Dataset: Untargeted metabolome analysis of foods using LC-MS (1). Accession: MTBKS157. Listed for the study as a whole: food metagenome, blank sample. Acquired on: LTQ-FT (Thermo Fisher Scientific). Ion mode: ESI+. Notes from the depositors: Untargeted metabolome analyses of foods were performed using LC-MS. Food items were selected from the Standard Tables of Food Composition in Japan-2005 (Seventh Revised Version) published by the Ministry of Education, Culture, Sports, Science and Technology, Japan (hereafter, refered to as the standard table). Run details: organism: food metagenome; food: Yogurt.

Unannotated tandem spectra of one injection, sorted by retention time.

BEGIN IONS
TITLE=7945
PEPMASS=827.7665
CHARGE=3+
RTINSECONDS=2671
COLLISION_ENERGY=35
485.328 11
678.502 16
702.354 8
711.533 65
717.481 26
735.139 15
745.822 8
747.949 36
748.859 13
755.270 77
778.227 35
784.309 81
807.584 9
812.832 23
815.966 15
840.492 15
870.243 9
969.562 10
982.802 9
987.574 9
1017.003 9
1026.397 10
1066.769 14
1075.621 46
1076.262 27
1132.322 100
1982.047 16
1989.722 9
END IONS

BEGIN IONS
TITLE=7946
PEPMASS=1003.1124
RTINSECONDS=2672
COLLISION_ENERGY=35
742.885 13
825.715 17
844.540 24
875.231 18
881.244 16
905.852 17
931.072 49
931.747 15
938.097 100
962.538 27
976.633 17
988.254 15
END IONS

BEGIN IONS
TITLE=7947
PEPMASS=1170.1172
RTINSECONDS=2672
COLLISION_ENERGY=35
930.687 9
933.594 8
970.065 16
980.044 10
988.329 73
1003.524 100
1028.396 6
1032.558 15
1096.434 7
1102.102 40
1102.969 7
1110.805 6
1127.501 10
END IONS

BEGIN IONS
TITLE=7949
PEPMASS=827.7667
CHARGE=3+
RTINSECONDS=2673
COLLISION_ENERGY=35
485.384 7
678.723 11
682.614 8
705.616 9
711.064 8
711.806 63
716.691 14
717.573 33
718.265 7
735.383 21
748.192 34
749.186 12
755.517 79
772.796 10
778.497 15
784.497 100
807.685 11
813.246 21
816.056 19
840.587 10
1026.692 9
1075.844 59
1076.690 23
1102.293 7
1132.488 52
1133.267 13
1956.661 8
1986.999 15
END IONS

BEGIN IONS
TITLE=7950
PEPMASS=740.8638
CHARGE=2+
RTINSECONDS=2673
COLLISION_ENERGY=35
263.202 26
459.118 5
487.164 14
588.403 16
610.893 99
712.170 5
714.536 10
751.499 10
875.463 16
879.714 4
893.611 11
958.608 10
976.598 59
1071.525 8
1089.544 8
1200.627 75
1218.589 100
1220.592 9
END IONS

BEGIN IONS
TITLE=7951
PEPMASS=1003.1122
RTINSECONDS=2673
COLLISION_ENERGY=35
881.745 45
931.240 34
938.160 52
963.257 29
978.664 44
985.479 100
988.213 30
END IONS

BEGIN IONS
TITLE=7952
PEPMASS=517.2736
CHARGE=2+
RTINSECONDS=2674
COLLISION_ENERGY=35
437.688 5
442.714 100
451.701 59
508.296 7
640.466 6
716.455 10
785.363 7
902.515 4
END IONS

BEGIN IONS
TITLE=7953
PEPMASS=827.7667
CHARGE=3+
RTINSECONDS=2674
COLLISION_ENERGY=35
678.477 19
711.527 80
716.521 11
717.644 35
734.467 10
735.222 16
740.564 8
748.068 22
749.334 8
755.249 70
756.169 8
774.948 12
778.221 33
784.232 100
807.635 15
810.312 8
812.783 28
815.986 23
840.565 9
982.630 8
987.612 9
1075.851 82
1132.172 59
1132.829 24
1965.879 14
1967.677 13
1976.971 8
1987.452 26
END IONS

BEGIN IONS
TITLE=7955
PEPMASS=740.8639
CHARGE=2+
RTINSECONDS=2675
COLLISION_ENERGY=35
263.173 19
392.273 5
487.171 10
588.358 17
610.871 100
611.955 5
712.449 6
714.525 9
722.751 4
751.491 4
875.554 8
893.575 11
958.476 13
976.610 54
1071.443 8
1089.693 12
1200.572 65
1218.590 79
1220.606 8
END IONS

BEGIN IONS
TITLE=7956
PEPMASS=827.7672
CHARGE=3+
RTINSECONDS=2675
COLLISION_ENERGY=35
678.592 12
682.642 13
711.519 70
717.508 32
735.072 13
748.196 38
755.260 77
778.301 38
784.295 100
807.736 10
810.005 10
812.721 20
815.923 20
840.651 15
969.525 16
1017.253 9
1026.192 14
1066.812 19
1075.739 78
1132.473 86
1932.759 17
1933.568 11
1952.772 14
1966.630 10
1973.897 15
1979.328 16
1988.651 10
1991.594 17
END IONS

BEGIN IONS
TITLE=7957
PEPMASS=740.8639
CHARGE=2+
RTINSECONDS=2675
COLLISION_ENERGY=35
263.190 19
487.070 8
505.215 5
588.381 12
611.085 100
712.117 5
714.560 9
875.450 11
893.486 7
958.658 8
976.542 44
977.655 15
1071.593 8
1089.596 7
1200.580 45
1201.567 22
1218.633 57
1219.648 26
1220.624 6
END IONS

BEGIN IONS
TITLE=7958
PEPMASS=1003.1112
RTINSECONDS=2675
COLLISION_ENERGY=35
816.311 20
931.057 59
938.098 100
976.501 18
979.602 16
END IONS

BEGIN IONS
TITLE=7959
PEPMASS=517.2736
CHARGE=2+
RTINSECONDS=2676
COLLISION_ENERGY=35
394.258 4
442.650 100
451.684 68
508.310 4
640.561 6
716.323 12
785.228 5
902.530 5
END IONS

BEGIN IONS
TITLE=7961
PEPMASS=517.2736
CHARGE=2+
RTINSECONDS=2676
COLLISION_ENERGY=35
394.222 5
442.682 100
451.670 69
508.248 6
640.477 7
716.415 11
785.348 7
803.463 4
902.595 5
END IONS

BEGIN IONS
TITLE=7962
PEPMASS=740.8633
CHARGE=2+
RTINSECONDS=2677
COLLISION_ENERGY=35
263.223 18
374.382 4
392.335 6
459.091 5
487.154 9
505.363 6
588.363 11
610.895 100
658.367 4
714.582 7
751.439 5
829.494 4
875.479 13
893.714 9
958.570 8
976.634 63
1071.522 6
1089.617 12
1200.648 63
1218.603 63
1220.749 6
END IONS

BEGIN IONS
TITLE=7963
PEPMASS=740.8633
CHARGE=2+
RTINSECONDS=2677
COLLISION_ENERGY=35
263.114 22
487.203 6
588.423 15
611.066 100
712.545 4
714.337 5
875.425 9
876.512 4
893.463 7
958.629 5
976.545 36
977.600 13
1071.650 4
1089.609 4
1200.561 46
1201.502 28
1218.608 51
1219.687 35
1220.807 5
END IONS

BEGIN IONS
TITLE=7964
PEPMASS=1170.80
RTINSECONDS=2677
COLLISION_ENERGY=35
871.602 8
897.884 7
938.545 9
969.917 12
979.398 8
988.177 63
997.001 8
1003.555 100
1004.352 12
1032.687 11
1096.504 10
1102.239 39
1127.341 10
1157.537 7
END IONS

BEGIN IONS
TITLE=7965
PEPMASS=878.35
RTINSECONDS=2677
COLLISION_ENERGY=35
803.184 78
822.811 100
859.040 87
END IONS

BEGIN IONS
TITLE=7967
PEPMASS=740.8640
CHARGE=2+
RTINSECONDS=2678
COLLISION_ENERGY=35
263.236 23
459.060 4
487.200 13
588.412 18
611.057 100
611.945 4
714.522 6
751.452 6
875.507 9
893.372 8
958.712 7
959.681 4
976.526 45
977.609 14
1071.551 6
1089.602 5
1200.563 48
1201.600 25
1218.581 57
1219.607 30
1220.747 7
END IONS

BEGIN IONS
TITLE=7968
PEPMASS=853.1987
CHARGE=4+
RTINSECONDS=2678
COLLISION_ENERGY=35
341.296 5
975.069 10
1024.214 100
1056.617 6
1951.050 6
END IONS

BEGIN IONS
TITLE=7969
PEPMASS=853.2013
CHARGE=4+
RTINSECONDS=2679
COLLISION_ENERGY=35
1023.972 100
1056.343 23
1892.242 22
1899.750 39
1909.766 11
1926.767 12
1930.683 21
1932.239 29
1934.375 15
1935.605 11
1936.628 16
1939.005 12
1952.221 16
1956.884 13
1958.104 15
1961.260 26
1968.691 32
1970.738 11
1971.385 69
1975.394 21
1982.342 15
1984.613 11
1985.427 13
1987.647 10
1991.658 91
1993.320 20
1997.668 38
1998.731 11
END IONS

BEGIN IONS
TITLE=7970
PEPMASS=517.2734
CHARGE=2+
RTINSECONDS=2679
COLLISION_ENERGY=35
437.878 4
442.796 100
451.776 81
508.328 11
640.446 5
716.355 9
785.465 5
END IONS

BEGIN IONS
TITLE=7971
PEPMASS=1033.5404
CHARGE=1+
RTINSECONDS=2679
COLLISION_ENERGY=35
640.552 48
656.520 5
716.351 10
785.265 4
787.448 57
803.432 18
838.482 13
884.451 13
885.638 5
902.540 100
969.526 14
1015.572 12
END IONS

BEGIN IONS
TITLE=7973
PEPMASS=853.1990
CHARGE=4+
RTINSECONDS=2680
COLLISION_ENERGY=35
794.685 5
975.072 10
1024.174 100
1056.620 6
1975.975 8
1978.030 15
END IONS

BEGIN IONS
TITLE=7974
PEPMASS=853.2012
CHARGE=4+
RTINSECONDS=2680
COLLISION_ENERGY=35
975.002 6
1023.995 30
1897.546 5
1932.085 11
1938.384 9
1955.425 9
1957.159 11
1965.685 11
1970.932 9
1974.231 100
1976.608 11
1978.515 10
1979.791 10
1981.991 4
1984.750 37
1987.429 13
1990.980 9
1992.015 9
1992.904 27
1993.812 47
1994.806 7
1997.840 10
END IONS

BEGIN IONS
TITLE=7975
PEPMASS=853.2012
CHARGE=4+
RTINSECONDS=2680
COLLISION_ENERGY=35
341.270 5
794.603 4
975.189 10
1024.310 100
1056.644 4
END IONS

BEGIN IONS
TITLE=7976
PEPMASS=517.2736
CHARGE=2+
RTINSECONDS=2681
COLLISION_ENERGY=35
442.815 100
451.698 62
452.324 8
508.137 8
640.473 6
716.365 8
785.292 4
END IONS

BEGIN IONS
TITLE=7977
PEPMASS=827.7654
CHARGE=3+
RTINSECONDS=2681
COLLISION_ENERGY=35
678.624 8
711.864 45
717.635 20
735.335 11
746.350 9
748.122 25
749.190 11
755.355 36
755.988 27
778.501 22
784.675 100
812.770 16
813.455 8
815.958 13
816.712 11
982.814 9
1067.022 8
1075.590 16
1076.352 37
1077.188 7
1132.126 16
1132.729 29
1133.338 21
1915.705 11
1961.309 11
1969.604 16
1971.733 8
1976.800 19
END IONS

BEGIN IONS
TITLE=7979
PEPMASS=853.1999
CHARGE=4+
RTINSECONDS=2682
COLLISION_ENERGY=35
341.307 4
794.808 4
975.251 10
1024.208 100
1056.534 7
1963.183 15
1996.897 7
END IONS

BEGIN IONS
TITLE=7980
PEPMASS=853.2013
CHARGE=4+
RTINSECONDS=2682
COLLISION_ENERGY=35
792.637 5
975.089 12
1024.026 100
1056.438 9
1882.012 4
1894.021 5
1935.090 10
1956.740 6
1976.090 5
1988.069 8
1998.955 8
1999.828 10
END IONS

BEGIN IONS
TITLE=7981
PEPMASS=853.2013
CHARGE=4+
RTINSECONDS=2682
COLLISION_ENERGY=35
341.229 5
794.683 4
975.186 11
1024.279 100
1056.574 6
END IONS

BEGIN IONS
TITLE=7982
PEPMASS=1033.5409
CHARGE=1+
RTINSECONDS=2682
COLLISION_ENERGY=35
640.490 51
656.457 6
716.472 15
787.519 51
803.486 19
838.500 11
884.398 15
902.431 100
969.543 17
1015.228 7
1015.884 5
END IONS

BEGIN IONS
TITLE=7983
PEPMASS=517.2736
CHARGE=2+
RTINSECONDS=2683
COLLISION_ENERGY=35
442.781 100
451.734 66
508.340 8
640.570 5
716.314 10
END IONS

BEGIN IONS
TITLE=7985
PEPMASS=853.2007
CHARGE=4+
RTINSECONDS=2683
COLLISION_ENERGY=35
975.525 9
1024.268 100
END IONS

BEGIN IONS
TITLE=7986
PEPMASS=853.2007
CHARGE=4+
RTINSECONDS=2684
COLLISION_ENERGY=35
794.984 8
808.810 6
990.162 7
1002.622 6
1023.978 35
1913.091 8
1925.321 36
1927.755 27
1931.614 9
1941.857 13
1943.138 82
1945.014 43
1948.198 11
1951.459 74
1952.273 7
1957.282 8
1961.010 7
1964.508 8
1974.513 54
1978.736 34
1980.438 41
1982.219 18
1983.589 100
1987.260 24
1990.783 10
1995.509 9
1996.701 24
1998.927 89
END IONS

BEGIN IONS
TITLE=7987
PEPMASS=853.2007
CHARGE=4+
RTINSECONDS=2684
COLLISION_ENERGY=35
341.210 5
794.803 4
975.387 11
1023.682 6
1024.346 100
1056.708 5
END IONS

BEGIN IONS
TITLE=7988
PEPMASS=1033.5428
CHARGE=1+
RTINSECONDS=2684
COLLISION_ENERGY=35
640.436 47
716.327 15
786.920 4
787.586 45
803.429 26
838.573 11
884.386 11
885.399 5
902.433 100
969.541 20
1015.615 11
END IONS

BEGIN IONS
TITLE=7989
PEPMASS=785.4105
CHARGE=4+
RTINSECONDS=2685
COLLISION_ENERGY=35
707.426 10
727.306 5
942.873 100
975.212 11
1879.216 4
1924.539 4
1927.365 6
1942.960 5
1953.872 5
1960.889 8
1969.607 4
1978.020 9
1980.584 4
1983.406 5
1990.084 10
1990.803 8
1996.299 7
1997.985 46
1999.714 40
END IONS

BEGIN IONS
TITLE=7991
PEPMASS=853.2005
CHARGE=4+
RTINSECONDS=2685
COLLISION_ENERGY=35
974.761 9
1748.905 9
1849.183 7
1877.010 43
1886.152 17
1898.192 11
1900.671 13
1907.580 100
1931.218 22
1934.373 23
1948.112 17
1953.277 7
1960.376 7
1962.837 35
1965.546 21
1968.993 12
1980.556 93
1983.454 27
1984.728 36
1986.408 21
1987.126 8
1988.138 8
1990.394 32
1991.642 66
1993.376 30
1995.917 62
1998.569 11
1999.564 8
END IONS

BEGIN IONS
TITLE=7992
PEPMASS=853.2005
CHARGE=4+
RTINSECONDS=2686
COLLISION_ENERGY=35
795.086 5
975.347 12
1023.749 8
1024.411 100
1056.864 8
END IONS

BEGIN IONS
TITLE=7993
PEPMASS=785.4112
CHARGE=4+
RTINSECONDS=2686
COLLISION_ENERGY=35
1814.727 7
1856.684 7
1911.453 16
1914.930 6
1916.646 11
1922.606 14
1923.915 8
1940.060 30
1945.309 8
1947.805 13
1950.076 6
1952.045 11
1958.637 8
1960.149 11
1961.114 13
1962.283 8
1967.078 11
1973.841 100
1976.633 16
1984.520 6
1986.080 51
1987.220 10
1988.195 11
1989.058 22
1990.399 23
1992.618 31
1994.724 18
1999.348 68
END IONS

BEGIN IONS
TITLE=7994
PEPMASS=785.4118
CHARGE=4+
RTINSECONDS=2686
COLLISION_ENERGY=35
942.804 100
975.127 16
1849.377 5
1902.639 5
1936.526 5
1965.601 9
1973.923 16
1981.367 11
1996.056 32
END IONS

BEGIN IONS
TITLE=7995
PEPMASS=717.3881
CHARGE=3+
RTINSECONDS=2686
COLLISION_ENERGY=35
619.638 25
657.275 58
872.269 13
928.814 60
985.348 100
1931.114 8
1970.863 7
1989.948 5
END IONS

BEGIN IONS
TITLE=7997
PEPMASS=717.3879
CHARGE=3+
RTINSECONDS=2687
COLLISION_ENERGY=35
619.427 24
657.170 61
798.589 5
872.104 16
928.725 65
985.164 100
1974.252 4
1995.035 13
1999.927 6
END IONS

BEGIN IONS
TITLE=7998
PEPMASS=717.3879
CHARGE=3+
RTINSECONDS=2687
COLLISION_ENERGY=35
581.828 6
594.171 4
619.636 31
657.270 66
872.294 14
928.811 81
985.351 100
986.410 6
1948.077 10
END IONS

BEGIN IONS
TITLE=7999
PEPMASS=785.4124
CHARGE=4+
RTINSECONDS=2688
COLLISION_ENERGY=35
727.104 8
937.046 4
942.791 100
975.163 7
1973.053 5
1979.983 8
END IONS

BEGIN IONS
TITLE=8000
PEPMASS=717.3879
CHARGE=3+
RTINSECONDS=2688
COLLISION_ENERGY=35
581.966 4
619.750 31
657.323 87
798.831 7
872.333 12
928.859 71
929.721 11
985.374 100
986.161 24
END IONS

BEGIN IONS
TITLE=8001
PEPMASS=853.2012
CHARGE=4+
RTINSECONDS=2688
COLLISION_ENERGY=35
1023.966 10
1840.280 7
1860.596 19
1903.371 5
1917.755 5
1920.691 5
1922.316 15
1937.290 13
1945.921 4
1946.585 33
1951.862 8
1958.504 4
1962.310 12
1963.797 30
1968.486 30
1971.740 5
1972.888 12
1973.557 100
1975.521 11
1979.146 7
1987.036 4
1989.785 6
1992.384 10
1994.475 10
1995.827 6
1996.949 6
1998.351 14
END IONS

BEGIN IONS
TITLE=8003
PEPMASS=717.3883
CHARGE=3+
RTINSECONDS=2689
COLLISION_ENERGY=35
581.894 4
619.554 30
657.248 74
798.461 5
872.087 9
928.774 81
985.347 100
END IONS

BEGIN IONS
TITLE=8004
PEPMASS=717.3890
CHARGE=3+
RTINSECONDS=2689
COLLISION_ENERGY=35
581.676 6
619.371 16
657.141 65
698.958 4
872.052 14
928.678 81
935.512 5
985.154 100
1934.801 18
1951.849 4
1995.432 5
1999.398 9
END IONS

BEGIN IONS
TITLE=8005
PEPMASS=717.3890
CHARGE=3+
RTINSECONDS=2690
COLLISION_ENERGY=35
619.685 39
657.387 100
699.091 6
798.794 9
872.084 16
872.887 9
926.841 5
928.866 96
929.725 12
985.107 57
985.783 94
1944.318 6
1977.517 5
END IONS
